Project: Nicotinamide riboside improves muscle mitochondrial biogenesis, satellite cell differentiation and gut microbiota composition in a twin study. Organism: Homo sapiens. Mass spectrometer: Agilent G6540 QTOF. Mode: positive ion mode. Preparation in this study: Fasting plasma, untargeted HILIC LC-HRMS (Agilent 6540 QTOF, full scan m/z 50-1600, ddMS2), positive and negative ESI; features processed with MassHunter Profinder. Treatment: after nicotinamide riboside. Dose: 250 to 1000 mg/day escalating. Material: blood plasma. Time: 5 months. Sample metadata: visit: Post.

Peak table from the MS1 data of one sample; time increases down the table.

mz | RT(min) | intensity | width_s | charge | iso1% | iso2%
755.359 | 0.92 | 5.0e2 | 3 | - | - | -
371.328 | 0.93 | 2.4e3 | 4 | - | - | -
833.650 | 0.93 | 2.4e3 | 5 | - | - | -
853.679 | 0.93 | 1.6e3 | 4 | 1 | 49 | -
301.213 | 0.93 | 7.7e2 | 8 | - | - | -
228.098 | 0.93 | 7.4e2 | 4 | - | - | -
287.234 | 0.93 | 6.8e2 | 5 | - | - | -
319.285 | 0.93 | 4.2e2 | 7 | - | - | -
315.135 | 0.93 | 4.1e2 | 4 | - | - | -
125.107 | 0.94 | 2.4e3 | 20 | - | - | -
145.097 | 0.94 | 1.8e3 | 2 | - | - | -
453.343 | 0.94 | 1.7e3 | 4 | - | - | -
229.144 | 0.94 | 1.3e3 | 2 | - | - | -
438.323 | 0.94 | 1.1e3 | 4 | - | - | -
312.157 | 0.94 | 9.8e2 | 13 | - | - | -
166.050 | 0.94 | 7.2e2 | 4 | - | - | -
380.088 | 0.94 | 7.1e2 | 3 | - | - | -
197.127 | 0.94 | 4.2e2 | 5 | - | - | -
827.667 | 0.95 | 2.3e3 | 4 | 1 | 66 | -
779.605 | 0.95 | 1.4e3 | 6 | - | - | -
835.659 | 0.95 | 1.1e3 | 4 | 1 | 51 | -
466.246 | 0.95 | 9.9e2 | 4 | - | - | -
707.596 | 0.95 | 9.7e2 | 5 | - | - | -
181.133 | 0.95 | 9.4e2 | 12 | - | - | -
363.311 | 0.95 | 9.0e2 | 18 | - | - | -
503.331 | 0.95 | 8.8e2 | 4 | - | - | -
378.326 | 0.95 | 7.8e2 | 15 | - | - | -
333.300 | 0.95 | 7.0e2 | 18 | - | - | -
59.060 | 0.95 | 7.0e2 | 4 | - | - | -
734.617 | 0.95 | 5.7e2 | 7 | - | - | -
490.231 | 0.95 | 5.7e2 | 3 | - | - | -
228.231 | 0.95 | 4.9e2 | 6 | - | - | -
141.102 | 0.95 | 4.7e2 | 7 | - | - | -
790.594 | 0.95 | 4.5e2 | 5 | - | - | -
542.427 | 0.95 | 4.0e2 | 5 | - | - | -
430.315 | 0.96 | 2.2e3 | 2 | - | - | -
451.165 | 0.96 | 1.1e3 | 7 | - | - | -
773.642 | 0.96 | 8.5e2 | 4 | 1 | 77 | -
337.142 | 0.96 | 8.3e2 | 13 | - | - | -
778.591 | 0.96 | 7.2e2 | 7 | - | - | -
496.172 | 0.96 | 6.8e2 | 4 | - | - | -
381.340 | 0.96 | 6.7e2 | 35 | - | - | -
289.294 | 0.96 | 6.5e2 | 17 | - | - | -
245.193 | 0.96 | 5.0e2 | 5 | - | - | -
266.102 | 0.96 | 4.9e2 | 6 | - | - | -
771.634 | 0.97 | 1.3e3 | 6 | - | - | -
742.580 | 0.97 | 9.2e2 | 3 | - | - | -
257.222 | 0.97 | 7.6e2 | 18 | - | - | -
156.113 | 0.97 | 6.5e2 | 4 | - | - | -
358.093 | 0.97 | 5.7e2 | 7 | - | - | -
193.143 | 0.97 | 5.4e2 | 7 | - | - | -
484.392 | 0.97 | 4.3e2 | 5 | - | - | -
366.371 | 0.97 | 4.1e2 | 3 | - | - | -
346.133 | 0.97 | 4.0e2 | 5 | - | - | -
556.442 | 0.98 | 1.8e3 | 47 | - | - | -
105.954 | 0.98 | 1.7e3 | 13 | - | - | -
384.348 | 0.98 | 1.5e3 | 18 | 1 | 26 | -
743.603 | 0.98 | 1.4e3 | 4 | - | - | -
801.662 | 0.98 | 1.0e3 | 3 | - | - | -
157.135 | 0.98 | 8.2e2 | 6 | - | - | -
309.298 | 0.98 | 4.8e2 | 6 | - | - | -
352.325 | 0.98 | 4.7e2 | 4 | - | - | -
290.286 | 0.98 | 4.2e2 | 7 | - | - | -
248.111 | 0.98 | 4.0e2 | 4 | - | - | -
356.244 | 0.99 | 2.3e3 | 3 | - | - | -
753.587 | 0.99 | 1.7e3 | 5 | 1 | 63 | -
312.326 | 0.99 | 1.4e3 | 15 | - | - | -
226.179 | 0.99 | 9.9e2 | 10 | - | - | -
257.157 | 0.99 | 6.5e2 | 2 | - | - | -
159.157 | 0.99 | 5.2e2 | 8 | - | - | -
214.181 | 0.99 | 4.5e2 | 7 | - | - | -
751.572 | 1.00 | 2.0e3 | 4 | 1 | 46 | -
540.447 | 1.00 | 1.7e3 | 40 | - | - | -
410.289 | 1.00 | 1.6e3 | 3 | - | - | -
331.236 | 1.00 | 1.0e3 | 4 | - | - | -
744.595 | 1.00 | 9.5e2 | 6 | - | - | -
565.567 | 1.00 | 7.7e2 | 16 | - | - | -
213.197 | 1.00 | 5.2e2 | 12 | - | - | -
347.314 | 1.00 | 4.8e2 | 7 | - | - | -
428.300 | 1.01 | 1.4e3 | 3 | 1 | 28 | -
245.097 | 1.01 | 1.4e3 | 2 | - | - | -
240.232 | 1.01 | 1.3e3 | 3 | - | - | -
195.076 | 1.01 | 1.1e3 | 3 | - | - | -
411.294 | 1.01 | 8.9e2 | 3 | - | - | -
116.071 | 1.01 | 8.1e2 | 2 | - | - | -
746.617 | 1.01 | 6.8e2 | 3 | - | - | -
746.565 | 1.01 | 5.4e2 | 12 | - | - | -
428.378 | 1.01 | 4.8e2 | 4 | - | - | -
308.185 | 1.02 | 8.2e2 | 5 | - | - | -
713.558 | 1.02 | 5.5e2 | 4 | - | - | -
124.999 | 1.03 | 9.4e2 | 10 | - | - | -
1432.155 | 1.03 | 8.2e2 | 4 | 1 | 97 | -
743.533 | 1.03 | 6.8e2 | 5 | - | - | -
111.092 | 1.03 | 5.5e2 | 12 | - | - | -
1487.155 | 1.03 | 4.4e2 | 2 | - | - | -
741.530 | 1.04 | 1.8e3 | 6 | - | - | -
1430.140 | 1.04 | 6.6e2 | 3 | - | - | -
1461.139 | 1.04 | 5.4e2 | 4 | 1 | 86 | -
791.454 | 1.04 | 4.0e2 | 3 | - | - | -
1404.128 | 1.05 | 2.4e3 | 4 | 1 | 93 | 106
227.128 | 1.05 | 1.4e3 | 3 | - | - | -
779.537 | 1.05 | 1.1e3 | 2 | - | - | -
1402.111 | 1.05 | 9.2e2 | 4 | 1 | 94 | -
590.456 | 1.05 | 4.9e2 | 4 | - | - | -
199.180 | 1.05 | 4.6e2 | 4 | - | - | -
197.128 | 1.05 | 4.4e2 | 4 | - | - | -
699.544 | 1.06 | 2.0e3 | 5 | 1 | 63 | -
723.541 | 1.06 | 1.6e3 | 6 | 1 | 43 | -
739.515 | 1.06 | 1.6e3 | 5 | - | - | -
391.341 | 1.06 | 8.0e2 | 10 | - | - | -
273.216 | 1.06 | 7.8e2 | 4 | - | - | -
792.461 | 1.06 | 7.1e2 | 5 | 1 | 81 | -
394.207 | 1.06 | 6.0e2 | 4 | - | - | -
105.033 | 1.06 | 5.7e2 | 3 | - | - | -
828.435 | 1.06 | 5.0e2 | 7 | 1 | 69 | -
420.222 | 1.06 | 4.4e2 | 2 | - | - | -
687.544 | 1.07 | 2.2e3 | 4 | 1 | 39 | -
418.207 | 1.07 | 1.7e3 | 3 | 1 | 25 | -
707.491 | 1.07 | 8.3e2 | 18 | - | - | -
234.224 | 1.07 | 5.9e2 | 6 | - | - | -
131.163 | 1.07 | 4.4e2 | 4 | - | - | -
228.158 | 1.07 | 4.2e2 | 6 | - | - | -
1459.119 | 1.07 | 4.0e2 | 2 | - | - | -
398.374 | 1.08 | 8.5e2 | 10 | - | - | -
803.663 | 1.08 | 7.5e2 | 4 | 1 | 56 | -
234.220 | 1.08 | 6.1e2 | 11 | - | - | -
830.442 | 1.08 | 5.9e2 | 9 | - | - | -
1376.089 | 1.08 | 5.9e2 | 3 | 1 | 92 | -
742.576 | 1.08 | 4.4e2 | 4 | - | - | -
248.167 | 1.09 | 2.4e3 | 3 | - | - | -
382.259 | 1.09 | 1.8e3 | 3 | - | - | -
740.517 | 1.09 | 7.3e2 | 6 | - | - | -
713.500 | 1.09 | 6.0e2 | 4 | 1 | 55 | -
141.103 | 1.09 | 5.2e2 | 7 | - | - | -
408.330 | 1.09 | 5.2e2 | 10 | - | - | -
830.679 | 1.09 | 4.6e2 | 5 | 1 | 79 | -
513.816 | 1.09 | 4.1e2 | 8 | - | - | -
288.216 | 1.10 | 1.5e3 | 4 | - | - | -
697.526 | 1.10 | 7.6e2 | 5 | 1 | 67 | -
402.284 | 1.10 | 7.4e2 | 4 | - | - | -
708.493 | 1.10 | 6.8e2 | 7 | - | - | -
340.353 | 1.10 | 6.7e2 | 12 | - | - | -
562.424 | 1.10 | 5.8e2 | 3 | - | - | -
193.141 | 1.10 | 5.4e2 | 5 | - | - | -
488.277 | 1.11 | 1.0e3 | 4 | - | - | -
377.187 | 1.11 | 9.9e2 | 4 | - | - | -
143.121 | 1.11 | 8.3e2 | 4 | - | - | -
409.371 | 1.11 | 7.8e2 | 13 | - | - | -
585.474 | 1.11 | 6.1e2 | 4 | - | - | -
319.283 | 1.11 | 5.2e2 | 10 | - | - | -
370.291 | 1.11 | 4.5e2 | 3 | - | - | -
496.421 | 1.12 | 2.0e3 | 34 | - | - | -
661.526 | 1.12 | 1.6e3 | 4 | - | - | -
472.303 | 1.12 | 9.7e2 | 3 | - | - | -
428.381 | 1.12 | 8.4e2 | 4 | - | - | -
566.429 | 1.12 | 7.6e2 | 2 | - | - | -
768.585 | 1.12 | 6.3e2 | 12 | - | - | -
210.160 | 1.12 | 5.8e2 | 22 | - | - | -
659.510 | 1.12 | 5.3e2 | 6 | - | - | -
870.624 | 1.12 | 5.1e2 | 7 | - | - | -
200.166 | 1.12 | 5.0e2 | 8 | - | - | -
64.015 | 1.12 | 4.9e2 | 13 | - | - | -
185.166 | 1.12 | 4.6e2 | 5 | - | - | -
587.286 | 1.12 | 4.5e2 | 4 | - | - | -
350.292 | 1.12 | 4.1e2 | 7 | - | - | -
665.459 | 1.12 | 3.9e2 | 13 | - | - | -
300.202 | 1.12 | 3.8e2 | 4 | - | - | -
151.097 | 1.13 | 2.4e3 | 17 | - | - | -
164.103 | 1.13 | 2.0e3 | 3 | - | - | -
333.299 | 1.13 | 7.6e2 | 18 | - | - | -
576.369 | 1.13 | 5.9e2 | 5 | - | - | -
282.277 | 1.13 | 5.2e2 | 6 | - | - | -
434.777 | 1.13 | 5.2e2 | 6 | - | - | -
396.359 | 1.14 | 5.6e2 | 4 | - | - | -
538.538 | 1.14 | 5.2e2 | 7 | - | - | -
281.221 | 1.14 | 5.1e2 | 4 | - | - | -
365.348 | 1.14 | 4.5e2 | 12 | - | - | -
364.144 | 1.14 | 3.9e2 | 4 | - | - | -
211.058 | 1.15 | 2.3e3 | 3 | - | - | -
645.497 | 1.15 | 1.8e3 | 4 | 1 | 32 | -
426.361 | 1.15 | 5.7e2 | 7 | - | - | -
453.343 | 1.15 | 4.9e2 | 8 | - | - | -
62.929 | 1.15 | 4.0e2 | 3 | - | - | -
626.302 | 1.16 | 1.9e3 | 4 | 1 | 31 | -
336.316 | 1.16 | 1.1e3 | 14 | - | - | -
400.269 | 1.16 | 1.1e3 | 6 | - | - | -
315.264 | 1.16 | 1.1e3 | 2 | - | - | -
391.284 | 1.16 | 7.1e2 | 15 | - | - | -
195.148 | 1.16 | 7.0e2 | 9 | - | - | -
271.205 | 1.16 | 6.8e2 | 5 | - | - | -
584.261 | 1.16 | 5.8e2 | 16 | - | - | -
74.096 | 1.16 | 5.2e2 | 11 | - | - | -
178.158 | 1.16 | 5.0e2 | 37 | - | - | -
256.176 | 1.16 | 4.8e2 | 9 | - | - | -
589.304 | 1.16 | 4.4e2 | 4 | - | - | -
629.502 | 1.16 | 4.4e2 | 9 | - | - | -
298.257 | 1.16 | 4.2e2 | 3 | - | - | -
203.062 | 1.17 | 8.8e2 | 7 | - | - | -
246.153 | 1.17 | 6.6e2 | 4 | - | - | -
243.208 | 1.17 | 6.0e2 | 3 | - | - | -
